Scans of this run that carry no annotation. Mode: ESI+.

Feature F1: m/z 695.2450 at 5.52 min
│ Ion m/z │ Abund │
│ 179.0627 │ 5 │
│ 287.0716 │ 4 │
│ 337.1043 │ 19 │
│ 337.1440 │ 4 │
│ 353.0938 │ 84 │
│ 354.1028 │ 12 │
│ 365.1334 │ 100 │
│ 366.1337 │ 24 │
│ 367.1393 │ 6 │

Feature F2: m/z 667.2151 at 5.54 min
│ Ion m/z │ Abund │
│ 325.1962 │ 5 │
│ 337.1039 │ 69 │
│ 338.1092 │ 6 │
│ 353.0984 │ 100 │
│ 353.1901 │ 4 │
│ 354.1011 │ 12 │
│ 355.1012 │ 4 │
│ 365.1366 │ 12 │
│ 366.1347 │ 7 │
│ 609.2498 │ 14 │

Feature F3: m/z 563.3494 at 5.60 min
│ Ion m/z │ Abund │
│ 125.0936 │ 13 │
│ 193.1183 │ 24 │
│ 213.1125 │ 13 │
│ 337.1031 │ 50 │
│ 338.1057 │ 31 │
│ 353.0991 │ 25 │
│ 365.1298 │ 17 │
│ 561.2994 │ 17 │
│ 561.3440 │ 50 │
│ 563.3502 │ 100 │

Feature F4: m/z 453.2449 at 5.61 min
│ Ion m/z │ Abund │
│ 125.0935 │ 11 │
│ 145.0988 │ 16 │
│ 177.1253 │ 12 │
│ 245.0620 │ 11 │
│ 247.0942 │ 11 │
│ 257.1384 │ 11 │
│ 267.1069 │ 12 │
│ 419.3451 │ 11 │
│ 451.2657 │ 20 │
│ 453.2426 │ 100 │

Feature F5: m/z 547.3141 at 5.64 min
│ Ion m/z │ Abund │
│ 233.0742 │ 14 │
│ 337.1017 │ 100 │
│ 338.1076 │ 19 │
│ 545.3019 │ 6 │
│ 545.3478 │ 14 │

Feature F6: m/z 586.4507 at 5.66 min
│ Ion m/z │ Abund │
│ 89.0564 │ 12 │
│ 125.0912 │ 16 │
│ 177.1108 │ 12 │
│ 189.1092 │ 10 │
│ 227.1235 │ 11 │
│ 337.1030 │ 100 │
│ 338.1097 │ 52 │
│ 339.1094 │ 11 │
│ 371.2201 │ 14 │
│ 477.1277 │ 10 │

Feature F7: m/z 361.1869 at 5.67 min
│ Ion m/z │ Abund │
│ 78.0378 │ 5 │
│ 105.0289 │ 100 │
│ 105.0514 │ 8 │
│ 106.0331 │ 15 │
│ 163.0729 │ 33 │
│ 164.0766 │ 6 │

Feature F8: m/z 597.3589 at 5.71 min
│ Ion m/z │ Abund │
│ 151.0982 │ 13 │
│ 229.1219 │ 15 │
│ 283.1490 │ 14 │
│ 337.0991 │ 22 │
│ 338.1078 │ 14 │
│ 353.2341 │ 16 │
│ 371.2343 │ 19 │
│ 469.2039 │ 13 │
│ 595.3422 │ 30 │
│ 597.3601 │ 100 │

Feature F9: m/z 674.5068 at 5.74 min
│ Ion m/z │ Abund │
│ 133.0849 │ 12 │
│ 150.0609 │ 6 │
│ 157.0797 │ 7 │
│ 163.0724 │ 39 │
│ 335.2206 │ 7 │
│ 337.1034 │ 58 │
│ 357.1988 │ 12 │
│ 359.1804 │ 6 │
│ 363.2145 │ 10 │
│ 365.1370 │ 100 │

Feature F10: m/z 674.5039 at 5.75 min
│ Ion m/z │ Abund │
│ 149.0584 │ 17 │
│ 163.0734 │ 80 │
│ 179.1078 │ 11 │
│ 337.1014 │ 72 │
│ 363.1801 │ 11 │
│ 363.2085 │ 11 │
│ 365.1344 │ 100 │
│ 375.2343 │ 11 │
│ 439.2266 │ 12 │
│ 671.3618 │ 12 │

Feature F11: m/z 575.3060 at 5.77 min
│ Ion m/z │ Abund │
│ 213.1093 │ 15 │
│ 227.1262 │ 22 │
│ 233.0769 │ 8 │
│ 261.1083 │ 41 │
│ 337.1027 │ 100 │
│ 338.1107 │ 17 │
│ 365.1336 │ 72 │
│ 366.1364 │ 12 │
│ 387.1955 │ 10 │
│ 415.2249 │ 9 │

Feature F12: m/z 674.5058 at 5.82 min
│ Ion m/z │ Abund │
│ 149.0568 │ 12 │
│ 163.0724 │ 60 │
│ 164.0765 │ 19 │
│ 175.1070 │ 8 │
│ 335.1792 │ 19 │
│ 337.1030 │ 34 │
│ 343.1468 │ 7 │
│ 365.1329 │ 100 │
│ 373.1969 │ 10 │
│ 459.2901 │ 8 │

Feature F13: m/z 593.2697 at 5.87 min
│ Ion m/z │ Abund │
│ 95.0795 │ 6 │
│ 163.1115 │ 8 │
│ 189.1127 │ 7 │
│ 209.0726 │ 7 │
│ 279.1557 │ 80 │
│ 279.1893 │ 34 │
│ 337.1027 │ 100 │
│ 338.1090 │ 25 │
│ 413.2195 │ 6 │
│ 591.4088 │ 31 │

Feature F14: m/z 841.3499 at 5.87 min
│ Ion m/z │ Abund │
│ 135.0780 │ 5 │
│ 265.1506 │ 5 │
│ 297.1776 │ 6 │
│ 337.1030 │ 7 │
│ 700.3884 │ 6 │
│ 721.2849 │ 13 │
│ 722.3130 │ 7 │
│ 781.3242 │ 17 │
│ 782.3261 │ 30 │
│ 841.3508 │ 100 │

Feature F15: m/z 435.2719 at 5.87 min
│ Ion m/z │ Abund │
│ 95.0826 │ 11 │
│ 97.0260 │ 9 │
│ 149.0571 │ 15 │
│ 195.1103 │ 8 │
│ 197.0002 │ 9 │
│ 197.1019 │ 19 │
│ 203.1401 │ 8 │
│ 335.1186 │ 9 │
│ 433.2583 │ 18 │
│ 435.2690 │ 100 │

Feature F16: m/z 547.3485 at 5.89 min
│ Ion m/z │ Abund │
│ 125.0922 │ 7 │
│ 171.1010 │ 4 │
│ 189.1105 │ 6 │
│ 227.1240 │ 7 │
│ 233.0750 │ 17 │
│ 245.1350 │ 6 │
│ 337.1019 │ 100 │
│ 338.1091 │ 22 │
│ 387.2386 │ 5 │
│ 545.3342 │ 9 │

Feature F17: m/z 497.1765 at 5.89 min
│ Ion m/z │ Abund │
│ 121.0609 │ 8 │
│ 133.0807 │ 12 │
│ 139.1084 │ 8 │
│ 151.1202 │ 8 │
│ 153.0846 │ 8 │
│ 325.1756 │ 8 │
│ 337.1043 │ 9 │
│ 381.0898 │ 10 │
│ 495.2604 │ 9 │
│ 497.1732 │ 100 │

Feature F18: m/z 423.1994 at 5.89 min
│ Ion m/z │ Abund │
│ 95.0800 │ 6 │
│ 101.0423 │ 5 │
│ 121.0981 │ 5 │
│ 145.0123 │ 6 │
│ 152.9923 │ 21 │
│ 161.0662 │ 6 │
│ 180.9846 │ 11 │
│ 337.1672 │ 6 │
│ 421.2473 │ 11 │
│ 423.1959 │ 100 │

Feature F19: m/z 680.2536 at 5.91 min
│ Ion m/z │ Abund │
│ 337.1031 │ 46 │
│ 338.1064 │ 11 │
│ 365.1341 │ 100 │
│ 366.1389 │ 24 │

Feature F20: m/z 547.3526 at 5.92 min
│ Ion m/z │ Abund │
│ 233.0767 │ 9 │
│ 337.1025 │ 100 │
│ 338.1041 │ 25 │
│ 545.3276 │ 4 │

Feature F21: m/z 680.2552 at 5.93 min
│ Ion m/z │ Abund │
│ 337.1032 │ 48 │
│ 338.1059 │ 12 │
│ 365.1337 │ 100 │
│ 366.1376 │ 24 │

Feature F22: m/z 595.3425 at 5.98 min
│ Ion m/z │ Abund │
│ 227.1234 │ 22 │
│ 267.1134 │ 11 │
│ 267.1486 │ 14 │
│ 281.1312 │ 28 │
│ 337.0999 │ 34 │
│ 338.1075 │ 23 │
│ 351.2142 │ 15 │
│ 439.2179 │ 16 │
│ 593.3081 │ 12 │
│ 595.3427 │ 100 │

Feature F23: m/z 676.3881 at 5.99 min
│ Ion m/z │ Abund │
│ 163.0720 │ 11 │
│ 337.1033 │ 49 │
│ 338.1037 │ 5 │
│ 365.1340 │ 100 │
│ 366.1352 │ 18 │

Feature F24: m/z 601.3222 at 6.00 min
│ Ion m/z │ Abund │
│ 125.0943 │ 39 │
│ 153.0893 │ 21 │
│ 189.1082 │ 42 │
│ 227.1246 │ 100 │
│ 261.1066 │ 21 │
│ 365.1307 │ 71 │
│ 397.2227 │ 26 │
│ 413.2203 │ 35 │
│ 583.3067 │ 22 │
│ 598.3320 │ 26 │

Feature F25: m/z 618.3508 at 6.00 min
│ Ion m/z │ Abund │
│ 125.0912 │ 20 │
│ 189.1095 │ 38 │
│ 227.1264 │ 100 │
│ 337.1052 │ 69 │
│ 395.2083 │ 23 │
│ 397.2188 │ 41 │
│ 413.2094 │ 47 │
│ 414.2204 │ 23 │
│ 583.3079 │ 54 │
│ 584.3113 │ 28 │

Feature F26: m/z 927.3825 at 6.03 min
│ Ion m/z │ Abund │
│ 337.1064 │ 7 │
│ 367.2148 │ 5 │
│ 501.1766 │ 7 │
│ 591.2246 │ 5 │
│ 614.2916 │ 6 │
│ 867.3653 │ 17 │
│ 868.3550 │ 7 │
│ 923.0096 │ 34 │
│ 924.0152 │ 18 │
│ 927.3810 │ 100 │

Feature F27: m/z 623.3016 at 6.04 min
│ Ion m/z │ Abund │
│ 233.0716 │ 16 │
│ 307.0879 │ 15 │
│ 307.1899 │ 21 │
│ 307.2151 │ 21 │
│ 337.1011 │ 100 │
│ 338.1052 │ 23 │
│ 435.1948 │ 17 │
│ 621.3625 │ 28 │
│ 621.3879 │ 31 │
│ 623.3010 │ 84 │

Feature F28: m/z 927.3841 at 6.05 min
│ Ion m/z │ Abund │
│ 305.1892 │ 8 │
│ 337.1037 │ 15 │
│ 486.2479 │ 11 │
│ 614.2916 │ 5 │
│ 867.3528 │ 18 │
│ 868.3743 │ 9 │
│ 923.0109 │ 25 │
│ 923.5219 │ 7 │
│ 924.0070 │ 11 │
│ 927.3789 │ 100 │

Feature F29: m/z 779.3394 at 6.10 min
│ Ion m/z │ Abund │
│ 111.0392 │ 6 │
│ 142.0737 │ 6 │
│ 337.1011 │ 13 │
│ 363.1884 │ 11 │
│ 381.1302 │ 8 │
│ 400.2314 │ 8 │
│ 415.2234 │ 10 │
│ 437.1937 │ 100 │
│ 438.1935 │ 37 │
│ 763.4133 │ 7 │

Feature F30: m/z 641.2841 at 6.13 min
│ Ion m/z │ Abund │
│ 227.1222 │ 54 │
│ 263.0788 │ 19 │
│ 301.0920 │ 11 │
│ 337.1024 │ 12 │
│ 415.1570 │ 11 │
│ 453.1765 │ 71 │
│ 454.1806 │ 11 │
│ 471.1882 │ 36 │
│ 472.1956 │ 12 │
│ 641.2839 │ 100 │

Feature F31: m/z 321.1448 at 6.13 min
│ Ion m/z │ Abund │
│ 109.0593 │ 13 │
│ 121.1084 │ 10 │
│ 153.0858 │ 10 │
│ 164.0729 │ 12 │
│ 189.0388 │ 13 │
│ 227.0567 │ 41 │
│ 227.1237 │ 14 │
│ 245.0677 │ 100 │
│ 263.0770 │ 98 │
│ 319.1849 │ 18 │

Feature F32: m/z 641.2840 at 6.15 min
│ Ion m/z │ Abund │
│ 227.1266 │ 49 │
│ 301.0845 │ 18 │
│ 325.1979 │ 29 │
│ 337.1051 │ 49 │
│ 338.1066 │ 26 │
│ 453.1801 │ 92 │
│ 471.1904 │ 49 │
│ 472.1823 │ 17 │
│ 639.3514 │ 21 │
│ 641.2900 │ 100 │

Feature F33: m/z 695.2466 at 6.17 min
│ Ion m/z │ Abund │
│ 224.1439 │ 5 │
│ 337.1033 │ 35 │
│ 338.1116 │ 14 │
│ 381.1287 │ 100 │
│ 381.2281 │ 6 │
│ 382.1332 │ 19 │
│ 438.1964 │ 5 │
│ 460.2106 │ 5 │
│ 693.3392 │ 5 │
│ 693.4030 │ 6 │

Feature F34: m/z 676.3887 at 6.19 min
│ Ion m/z │ Abund │
│ 149.0547 │ 4 │
│ 163.0724 │ 12 │
│ 227.1252 │ 6 │
│ 337.1040 │ 51 │
│ 338.1065 │ 7 │
│ 365.1344 │ 100 │
│ 366.1376 │ 15 │

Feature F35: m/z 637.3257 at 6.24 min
│ Ion m/z │ Abund │
│ 227.1236 │ 26 │
│ 321.1032 │ 19 │
│ 321.2061 │ 15 │
│ 325.1943 │ 20 │
│ 337.1040 │ 100 │
│ 338.1087 │ 14 │
│ 339.1097 │ 16 │
│ 365.1309 │ 23 │
│ 449.1994 │ 22 │
│ 635.3652 │ 14 │

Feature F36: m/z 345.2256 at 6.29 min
│ Ion m/z │ Abund │
│ 93.0604 │ 6 │
│ 105.0286 │ 100 │
│ 106.0310 │ 7 │
│ 159.0269 │ 6 │
│ 161.0844 │ 6 │
│ 163.0728 │ 30 │
│ 178.9986 │ 7 │
│ 245.0702 │ 14 │
│ 285.1283 │ 5 │
│ 309.2224 │ 6 │

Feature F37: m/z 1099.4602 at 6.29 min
│ Ion m/z │ Abund │
│ 185.0917 │ 9 │
│ 337.0990 │ 22 │
│ 339.2533 │ 9 │
│ 366.1349 │ 16 │
│ 520.8145 │ 9 │
│ 528.3367 │ 11 │
│ 776.1426 │ 11 │
│ 925.4399 │ 10 │
│ 1090.2389 │ 11 │
│ 1099.4568 │ 100 │

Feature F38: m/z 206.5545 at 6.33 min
│ Ion m/z │ Abund │
│ 77.0349 │ 8 │
│ 105.0295 │ 100 │
│ 105.0657 │ 9 │
│ 106.0322 │ 22 │
│ 160.9899 │ 16 │
│ 165.9885 │ 8 │
│ 178.9984 │ 31 │
│ 184.0035 │ 21 │
│ 197.0091 │ 71 │
│ 202.0123 │ 30 │

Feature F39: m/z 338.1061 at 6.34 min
│ Ion m/z │ Abund │
│ 101.0563 │ 15 │
│ 105.0280 │ 60 │
│ 106.0305 │ 33 │
│ 108.0376 │ 16 │
│ 131.0867 │ 28 │
│ 149.0534 │ 37 │
│ 201.0020 │ 22 │
│ 217.0197 │ 18 │
│ 253.0945 │ 18 │
│ 338.1050 │ 100 │

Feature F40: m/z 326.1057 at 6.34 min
│ Ion m/z │ Abund │
│ 105.0292 │ 78 │
│ 106.0321 │ 7 │
│ 149.0562 │ 100 │
│ 150.0601 │ 13 │
│ 199.0428 │ 14 │
│ 207.0468 │ 5 │
│ 225.0578 │ 14 │
│ 303.0678 │ 8 │

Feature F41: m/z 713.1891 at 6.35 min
│ Ion m/z │ Abund │
│ 149.0571 │ 4 │
│ 285.0613 │ 7 │
│ 337.1006 │ 7 │
│ 371.0777 │ 5 │
│ 389.1010 │ 8 │
│ 399.0735 │ 100 │
│ 400.0760 │ 16 │
│ 401.0742 │ 6 │
│ 417.0846 │ 65 │
│ 418.0882 │ 15 │

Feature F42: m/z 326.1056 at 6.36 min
│ Ion m/z │ Abund │
│ 105.0293 │ 67 │
│ 106.0343 │ 5 │
│ 149.0561 │ 100 │
│ 150.0603 │ 10 │
│ 199.0426 │ 11 │
│ 225.0581 │ 12 │
│ 303.0697 │ 8 │

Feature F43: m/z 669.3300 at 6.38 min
│ Ion m/z │ Abund │
│ 149.0565 │ 5 │
│ 353.0771 │ 71 │
│ 354.0799 │ 13 │
│ 355.0767 │ 6 │
│ 355.2141 │ 15 │
│ 373.2245 │ 100 │
│ 374.2279 │ 23 │
│ 391.2361 │ 41 │
│ 392.2398 │ 10 │
│ 669.3300 │ 21 │

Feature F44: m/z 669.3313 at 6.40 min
│ Ion m/z │ Abund │
│ 337.1041 │ 15 │
│ 353.0766 │ 95 │
│ 354.0815 │ 29 │
│ 355.0850 │ 10 │
│ 355.2151 │ 18 │
│ 373.2255 │ 100 │
│ 374.2271 │ 15 │
│ 391.2347 │ 54 │
│ 392.2351 │ 12 │
│ 669.3275 │ 24 │

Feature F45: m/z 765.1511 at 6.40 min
│ Ion m/z │ Abund │
│ 227.1274 │ 5 │
│ 337.1034 │ 15 │
│ 451.0357 │ 39 │
│ 452.0423 │ 10 │
│ 469.0458 │ 100 │
│ 470.0510 │ 15 │
│ 471.0521 │ 10 │

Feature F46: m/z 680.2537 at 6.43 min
│ Ion m/z │ Abund │
│ 337.1027 │ 43 │
│ 338.1067 │ 10 │
│ 365.1335 │ 100 │
│ 366.1372 │ 19 │

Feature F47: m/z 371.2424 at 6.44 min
│ Ion m/z │ Abund │
│ 105.0291 │ 62 │
│ 125.0915 │ 13 │
│ 133.0624 │ 15 │
│ 149.0565 │ 100 │
│ 149.0935 │ 11 │
│ 171.0270 │ 19 │
│ 215.0480 │ 12 │
│ 227.0520 │ 24 │
│ 245.0643 │ 25 │
│ 263.0847 │ 16 │

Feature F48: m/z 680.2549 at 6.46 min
│ Ion m/z │ Abund │
│ 337.1021 │ 46 │
│ 338.1066 │ 9 │
│ 365.1329 │ 100 │
│ 366.1371 │ 18 │

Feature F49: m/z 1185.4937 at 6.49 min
│ Ion m/z │ Abund │
│ 337.1077 │ 6 │
│ 339.2581 │ 6 │
│ 364.7316 │ 5 │
│ 557.1674 │ 6 │
│ 625.3221 │ 6 │
│ 804.3798 │ 5 │
│ 869.3932 │ 4 │
│ 1180.5299 │ 6 │
│ 1182.5496 │ 9 │
│ 1185.4958 │ 100 │

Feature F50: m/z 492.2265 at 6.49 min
│ Ion m/z │ Abund │
│ 105.0294 │ 15 │
│ 149.0561 │ 27 │
│ 285.0614 │ 7 │
│ 326.1617 │ 14 │
│ 334.0946 │ 100 │
│ 335.0977 │ 11 │
│ 335.1678 │ 10 │
│ 371.0780 │ 8 │
│ 373.2260 │ 17 │
│ 475.1077 │ 10 │

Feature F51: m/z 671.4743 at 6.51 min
│ Ion m/z │ Abund │
│ 149.0567 │ 18 │
│ 163.0717 │ 100 │
│ 337.0966 │ 26 │
│ 338.1103 │ 21 │
│ 355.2742 │ 19 │
│ 357.1443 │ 29 │
│ 359.2156 │ 16 │
│ 373.2272 │ 63 │
│ 374.2264 │ 16 │
│ 391.2422 │ 40 │

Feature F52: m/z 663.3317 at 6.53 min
│ Ion m/z │ Abund │
│ 149.0551 │ 4 │
│ 233.0718 │ 6 │
│ 337.1028 │ 100 │
│ 338.1067 │ 9 │
│ 349.1993 │ 4 │
│ 349.2350 │ 6 │
│ 475.2325 │ 9 │
│ 663.3354 │ 18 │

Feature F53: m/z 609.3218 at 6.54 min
│ Ion m/z │ Abund │
│ 203.0964 │ 9 │
│ 211.0920 │ 9 │
│ 233.0761 │ 31 │
│ 293.1755 │ 10 │
│ 337.1012 │ 100 │
│ 338.1057 │ 16 │
│ 353.0950 │ 18 │
│ 421.2149 │ 28 │
│ 437.2189 │ 13 │
│ 609.3186 │ 48 │

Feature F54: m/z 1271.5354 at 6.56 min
│ Ion m/z │ Abund │
│ 337.1092 │ 14 │
│ 411.2404 │ 7 │
│ 517.3304 │ 7 │
│ 696.4196 │ 8 │
│ 809.8196 │ 7 │
│ 864.6481 │ 6 │
│ 889.2955 │ 7 │
│ 892.3250 │ 7 │
│ 892.4583 │ 6 │
│ 1271.5363 │ 100 │

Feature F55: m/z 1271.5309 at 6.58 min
│ Ion m/z │ Abund │
│ 207.0967 │ 6 │
│ 209.1240 │ 6 │
│ 337.1019 │ 10 │
│ 494.3279 │ 6 │
│ 635.2906 │ 5 │
│ 771.3724 │ 6 │
│ 771.4054 │ 6 │
│ 832.2974 │ 6 │
│ 977.2242 │ 5 │
│ 1271.5231 │ 100 │

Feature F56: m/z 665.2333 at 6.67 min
│ Ion m/z │ Abund │
│ 337.1029 │ 51 │
│ 338.1094 │ 9 │
│ 351.1185 │ 100 │
│ 352.1190 │ 18 │

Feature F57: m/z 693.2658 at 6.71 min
│ Ion m/z │ Abund │
│ 337.1017 │ 12 │
│ 351.1167 │ 66 │
│ 352.1210 │ 16 │
│ 365.1323 │ 100 │
│ 366.1339 │ 17 │

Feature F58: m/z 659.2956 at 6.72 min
│ Ion m/z │ Abund │
│ 125.0904 │ 10 │
│ 149.0553 │ 18 │
│ 171.1114 │ 10 │
│ 211.1407 │ 10 │
│ 263.1637 │ 8 │
│ 319.2189 │ 8 │
│ 337.1010 │ 25 │
│ 345.1802 │ 100 │
│ 346.1773 │ 9 │
│ 351.1169 │ 30 │

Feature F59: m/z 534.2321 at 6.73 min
│ Ion m/z │ Abund │
│ 105.0292 │ 11 │
│ 149.0561 │ 100 │
│ 150.0586 │ 10 │
│ 193.0849 │ 12 │
│ 351.1405 │ 4 │

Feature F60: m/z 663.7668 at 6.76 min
│ Ion m/z │ Abund │
│ 89.0552 │ 14 │
│ 133.0825 │ 56 │
│ 177.1086 │ 20 │
│ 291.2269 │ 31 │
│ 337.1032 │ 91 │
│ 338.1070 │ 19 │
│ 351.1191 │ 100 │
│ 352.1268 │ 17 │
│ 365.1331 │ 25 │
│ 366.1368 │ 15 │

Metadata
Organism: Homo sapiens
Instrument: maXis
Study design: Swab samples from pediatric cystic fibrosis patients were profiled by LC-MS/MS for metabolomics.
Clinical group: pediatric cystic fibrosis
Method: maXis LC-MS/MS
Title: Pediatric CF samples
